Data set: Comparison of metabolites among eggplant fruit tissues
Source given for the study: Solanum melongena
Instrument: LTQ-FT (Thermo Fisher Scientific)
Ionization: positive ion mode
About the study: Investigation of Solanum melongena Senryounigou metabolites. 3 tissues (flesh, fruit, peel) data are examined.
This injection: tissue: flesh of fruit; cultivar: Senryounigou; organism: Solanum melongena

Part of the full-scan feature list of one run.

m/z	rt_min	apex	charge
1146.757	12.34	2.6e3	-
469.354	12.34	1.6e3	-
376.031	12.34	7.7e2	-
391.291	12.34	6.7e2	-
1140.703	12.34	5.3e2	-
1118.858	12.34	4.7e2	-
405.207	12.34	4.2e2	-
541.281	12.39	1.2e3	-
392.287	12.39	5.8e2	-
641.269	12.39	4.1e2	-
1494.653	12.44	6.1e2	-
625.250	12.44	4.6e2	-
551.374	12.44	3.5e2	-
391.269	12.49	4.6e2	-
235.187	12.49	3.9e2	-
376.019	12.59	1.1e3	-
378.016	12.59	1.0e3	-
1118.813	12.69	1.2e3	1
552.355	12.69	8.9e2	-
379.045	12.69	5.0e2	-
812.423	12.69	4.7e2	-
551.833	12.69	3.6e2	-
810.349	12.74	1.0e3	-
1146.808	12.74	6.7e2	-
382.030	12.74	6.6e2	-
1101.862	12.74	5.4e2	-
550.830	12.74	5.3e2	-
1103.790	12.74	5.1e2	-
811.331	12.74	4.4e2	-
559.343	12.74	3.4e2	-
1124.681	12.79	9.6e2	-
626.280	12.79	9.1e2	-
609.268	12.84	1.3e3	-
286.092	12.89	2.9e3	-
612.207	12.89	5.0e2	-
1119.693	12.94	9.1e2	-
1139.703	12.94	8.0e2	-
1103.751	12.94	7.1e2	-
551.340	12.94	2.9e2	-
607.266	12.99	5.2e2	-
189.015	12.99	4.7e2	-
810.483	12.99	4.3e2	-
378.029	13.04	7.7e2	-
405.454	13.04	6.5e2	-
324.207	13.09	8.6e2	-
470.357	13.09	7.3e2	-
198.186	13.09	5.7e2	-
1139.568	13.09	4.9e2	-
1119.629	13.09	4.3e2	-
380.046	13.09	3.1e2	-
540.948	13.14	1.2e3	-
266.232	13.14	8.0e2	-
551.352	13.19	2.2e3	-
811.920	13.19	1.9e3	-
422.144	13.19	6.7e2	-
610.323	13.19	4.8e2	-
236.179	13.19	2.8e2	-
675.182	13.24	1.7e3	-
391.296	13.24	4.8e2	-
224.186	13.24	3.8e2	-
304.647	13.24	3.5e2	-
377.041	13.28	9.3e2	-
1124.704	13.28	7.1e2	-
1118.551	13.28	5.4e2	-
1103.790	13.28	4.8e2	-
551.331	13.38	4.3e2	-
1123.702	13.43	8.9e2	-
1118.641	13.43	8.8e2	-
469.339	13.43	3.9e2	-
1101.863	13.43	3.0e2	-
810.391	13.48	9.2e2	-
304.641	13.48	8.0e2	-
436.343	13.48	6.8e2	-
1140.705	13.48	4.1e2	-
378.059	13.48	3.8e2	-
380.042	13.53	7.7e2	-
266.232	13.58	8.5e2	-
389.159	13.58	5.6e2	-
1148.763	13.58	5.4e2	-
391.275	13.58	4.0e2	-
266.227	13.58	3.0e2	-
378.050	13.63	7.3e2	-
609.207	13.72	4.7e2	-
376.032	13.77	7.9e2	-
810.483	13.77	3.7e2	-
166.085	13.81	1.3e3	-
1119.777	13.81	8.9e2	-
810.986	13.81	6.2e2	-
379.048	13.81	4.1e2	-
1102.539	13.86	6.1e2	-
540.595	13.86	5.0e2	-
376.053	13.86	4.9e2	-
189.015	13.86	4.2e2	-
551.373	13.86	3.7e2	-
391.284	13.90	2.5e3	-
389.160	13.90	9.8e2	-
207.112	13.95	1.1e3	-
1124.705	13.95	5.9e2	-
188.017	13.95	4.7e2	-
249.206	13.99	1.0e3	-
198.185	13.99	6.7e2	-
551.330	13.99	6.0e2	-
405.203	13.99	5.8e2	-
377.031	13.99	3.6e2	-
603.219	14.03	2.9e3	-
556.364	14.03	1.9e3	-
166.084	14.03	1.1e3	-
235.173	14.03	9.1e2	-
166.082	14.03	8.1e2	-
906.267	14.08	1.2e3	-
304.634	14.08	1.1e3	-
304.638	14.08	9.7e2	-
1140.617	14.08	7.0e2	-
382.029	14.12	8.5e2	-
1101.822	14.12	7.1e2	-
723.179	14.12	6.7e2	-
610.312	14.12	6.2e2	-
811.351	14.12	5.0e2	-
391.274	14.21	5.1e2	-
463.135	14.26	1.2e3	-
376.019	14.31	1.2e3	-
266.233	14.36	8.3e2	-
1000.353	14.40	2.4e3	-
540.947	14.40	2.0e3	-
378.016	14.40	1.3e3	-
1118.639	14.40	6.0e2	-
610.269	14.40	5.0e2	-
838.204	14.45	6.5e2	-
235.176	14.49	1.1e3	-
405.448	14.49	9.1e2	-
810.851	14.49	7.8e2	-
405.454	14.49	4.8e2	-
1140.746	14.49	4.4e2	-
838.252	14.54	8.8e2	-
1104.707	14.54	8.4e2	-
1124.709	14.54	5.8e2	-
1012.252	14.58	1.4e3	-
376.032	14.58	9.7e2	-
378.029	14.58	6.8e2	-
1139.564	14.58	6.5e2	-
838.349	14.58	5.4e2	-
235.186	14.58	4.2e2	-
324.207	14.62	8.8e2	-
462.093	14.66	1.9e3	-
462.115	14.66	1.6e3	-
1118.553	14.66	5.1e2	-
499.338	14.70	2.1e3	-
641.417	14.70	2.1e3	-
501.280	14.70	1.9e3	-
125.569	14.70	1.8e3	-
125.567	14.70	1.1e3	-
811.445	14.70	1.0e3	-
125.568	14.70	8.5e2	-
1351.833	14.74	2.8e3	1
251.147	14.74	2.2e3	-
485.312	14.74	2.2e3	-
1123.677	14.74	2.0e3	1
251.149	14.74	1.5e3	-
125.568	14.74	1.4e3	-
1139.743	14.74	9.0e2	-
252.133	14.74	8.7e2	-
391.272	14.74	5.4e2	-
540.926	14.74	5.2e2	-
377.042	14.77	8.4e2	-
1101.824	14.77	5.9e2	-
551.341	14.77	4.8e2	-
631.199	14.81	2.6e3	-
381.036	14.81	1.2e3	-
376.019	14.81	1.1e3	-
266.232	14.81	8.3e2	-
609.320	14.81	7.1e2	-
810.482	14.81	6.4e2	-
391.285	14.86	2.4e3	-
540.612	14.86	2.1e3	-
249.206	14.86	1.3e3	-
235.173	14.90	8.3e2	-
603.218	15.00	1.7e3	-
1119.630	15.00	3.9e2	-
198.185	15.05	1.1e3	-
189.015	15.10	4.8e2	-
1118.775	15.14	9.5e2	-
540.623	15.14	4.4e2	-
224.186	15.19	6.6e2	-
810.393	15.24	1.3e3	-
1103.753	15.24	4.7e2	-
1119.641	15.24	4.6e2	-
1118.856	15.24	4.2e2	-
382.030	15.29	5.8e2	-
377.030	15.29	2.8e2	-
448.172	15.34	9.3e2	-
304.641	15.34	8.4e2	-
1102.538	15.34	5.2e2	-
236.184	15.38	1.2e3	-
641.271	15.38	6.5e2	-
633.231	15.38	6.2e2	-
391.292	15.43	5.8e2	-
1139.703	15.43	5.0e2	-
551.854	15.48	1.8e3	-
198.185	15.48	9.3e2	-
663.240	15.53	2.4e3	1
354.110	15.53	1.7e3	-
354.124	15.53	1.3e3	-
378.016	15.53	1.2e3	-
266.233	15.53	1.1e3	-
663.250	15.53	9.6e2	-
376.032	15.57	1.1e3	-
304.628	15.57	4.8e2	-
330.086	15.62	2.5e3	-
707.181	15.62	1.5e3	-
610.234	15.62	7.7e2	-
810.482	15.62	3.8e2	-
378.006	15.66	5.5e2	-
611.287	15.70	9.0e2	-
379.030	15.70	7.1e2	-
377.045	15.70	5.5e2	-
609.204	15.70	4.1e2	-
1147.762	15.74	1.1e3	-
376.019	15.79	1.4e3	-
1118.772	15.79	1.1e3	-
376.012	15.79	5.4e2	-
541.281	15.84	1.1e3	-
198.185	15.84	7.7e2	-
810.895	15.88	1.2e3	-
266.232	15.88	8.9e2	-
470.357	15.88	6.1e2	-
1139.741	15.88	5.6e2	-
379.039	15.93	2.0e3	-
811.464	15.93	6.7e2	-
378.050	15.93	6.3e2	-
811.329	15.93	5.5e2	-
534.183	15.98	1.5e3	-
405.203	15.98	6.7e2	-
391.284	16.02	2.5e3	-
1057.247	16.02	2.4e3	1
811.920	16.02	2.3e3	-
376.019	16.02	1.2e3	-
609.242	16.02	1.0e3	-
1119.644	16.02	6.7e2	-
378.016	16.07	1.2e3	-
448.180	16.07	1.1e3	-
454.647	16.07	1.0e3	-
444.141	16.16	2.5e3	-
1140.708	16.16	3.9e2	-
601.202	16.21	2.0e3	-
391.275	16.21	6.4e2	-
610.234	16.21	6.0e2	-
188.018	16.21	5.7e2	-
601.209	16.30	7.7e2	-
377.044	16.30	6.5e2	-
189.015	16.30	5.9e2	-
603.244	16.39	1.4e3	-
1102.622	16.39	1.0e3	-
198.185	16.44	1.1e3	-
540.613	16.49	2.4e3	-
1101.577	16.49	8.4e2	1
1139.700	16.49	6.4e2	-
626.279	16.49	6.1e2	-
405.203	16.49	5.3e2	-
236.184	16.53	1.4e3	-
611.288	16.53	1.0e3	-
1104.712	16.53	9.5e2	-
1101.536	16.53	9.4e2	-
1123.704	16.53	7.8e2	-
603.194	16.57	2.0e3	-
376.019	16.57	1.4e3	-
265.145	16.57	1.3e3	-
810.327	16.57	1.1e3	-
405.197	16.57	9.7e2	-
1101.822	16.57	9.2e2	-
811.376	16.57	8.2e2	-
378.050	16.57	6.3e2	-
707.181	16.61	8.5e2	-
391.269	16.61	4.0e2	-
391.284	16.66	2.7e3	-
378.015	16.66	1.4e3	-
1118.549	16.66	7.1e2	-
625.248	16.66	5.7e2	-
822.309	16.70	1.1e3	-
810.851	16.70	9.7e2	-
502.255	16.75	2.2e3	-
610.270	16.75	5.4e2	-
840.318	16.79	1.9e3	1
198.185	16.79	7.4e2	-
1139.614	16.84	7.5e2	-
1118.813	16.89	1.1e3	1
1147.761	16.89	1.0e3	-
1119.636	16.89	7.0e2	-
811.920	16.93	1.8e3	-
469.354	16.93	1.5e3	-
376.019	16.93	1.3e3	-
551.833	16.93	6.8e2	-
405.453	16.93	4.3e2	-
540.947	16.98	2.2e3	-
376.048	16.98	1.1e3	-
304.641	16.98	1.0e3	-
1139.702	16.98	5.9e2	-
1118.690	17.03	1.9e3	-
810.943	17.03	1.4e3	-
1119.777	17.03	9.2e2	-
810.894	17.03	8.8e2	-
1102.582	17.03	5.2e2	-
380.018	17.03	5.1e2	-
1146.756	17.07	1.5e3	-
235.184	17.12	1.5e3	-
603.194	17.12	1.3e3	-
603.182	17.12	1.0e3	-
642.278	17.12	7.9e2	-
599.187	17.17	2.1e3	-
1118.641	17.17	8.3e2	-
1119.694	17.26	1.1e3	-
1118.775	17.26	1.0e3	-
405.448	17.26	5.4e2	-
610.247	17.26	5.2e2	-
378.015	17.31	1.4e3	-
810.461	17.31	1.4e3	-
811.390	17.31	5.9e2	-
304.643	17.31	5.2e2	-
355.084	17.36	2.8e3	-
810.482	17.40	7.2e2	-
356.087	17.48	2.7e3	-
728.673	17.48	2.3e3	-
377.041	17.48	1.8e3	-
747.154	17.51	1.8e3	-
355.055	17.51	1.6e3	-
118.366	17.51	1.5e3	-
363.113	17.51	9.5e2	-
355.062	17.55	2.6e3	-
236.184	17.55	2.1e3	-
363.104	17.55	1.8e3	-
266.233	17.55	1.5e3	-
177.541	17.55	1.3e3	-
118.366	17.59	2.5e3	-
372.134	17.59	2.4e3	-
118.364	17.59	2.0e3	-
118.365	17.59	2.0e3	-
118.367	17.59	1.7e3	-
118.364	17.59	1.7e3	-
249.206	17.59	1.4e3	-
1102.787	17.59	1.2e3	-
363.108	17.59	1.1e3	-
376.013	17.59	1.0e3	-
355.127	17.62	2.4e3	-
118.367	17.62	2.0e3	-
118.365	17.62	2.0e3	-
118.368	17.62	1.2e3	-
224.186	17.62	9.8e2	-
726.155	17.66	2.3e3	1
372.138	17.66	2.0e3	-
1494.729	17.66	1.7e3	-
378.045	17.66	1.7e3	-
1102.750	17.66	1.7e3	-
381.036	17.66	1.6e3	-
177.555	17.66	1.5e3	-
372.115	17.66	1.5e3	-
728.171	17.69	2.7e3	-
294.264	17.73	1.2e3	-
376.019	17.77	1.4e3	-
829.196	17.85	1.8e3	-
829.596	17.85	1.3e3	-
380.042	17.85	6.6e2	-
267.236	17.98	7.6e2	-
603.232	18.03	2.5e3	-
829.397	18.07	1.3e3	-
691.331	18.07	1.3e3	-
376.053	18.07	6.0e2	-
610.211	18.07	5.5e2	-
811.354	18.07	5.0e2	-
377.022	18.07	4.7e2	-
707.217	18.12	1.7e3	1
235.176	18.12	1.6e3	-
707.234	18.12	1.5e3	-
377.041	18.12	1.4e3	-
724.138	18.12	1.3e3	-
811.376	18.12	6.4e2	-
707.115	18.16	3.0e3	1
707.133	18.16	2.6e3	-
707.202	18.16	2.5e3	1
724.174	18.16	2.0e3	1
707.161	18.16	1.5e3	1
353.583	18.16	1.0e3	-
1118.636	18.16	1.0e3	-
304.641	18.16	9.0e2	-
810.891	18.21	7.6e2	-
379.029	18.21	4.1e2	-
690.997	18.26	1.6e3	-
1119.778	18.26	9.2e2	-
724.229	18.30	1.8e3	-
376.019	18.30	1.4e3	-
379.045	18.30	5.2e2	-
810.310	18.30	3.9e2	-
355.094	18.35	9.8e2	-
189.015	18.35	5.2e2	-
1102.585	18.35	5.0e2	-
441.111	18.44	2.9e3	-
441.089	18.44	2.0e3	-
1494.729	18.44	1.3e3	-
294.264	18.44	9.2e2	-
1102.540	18.44	7.8e2	-
188.017	18.44	6.9e2	-
502.241	18.44	4.9e2	-
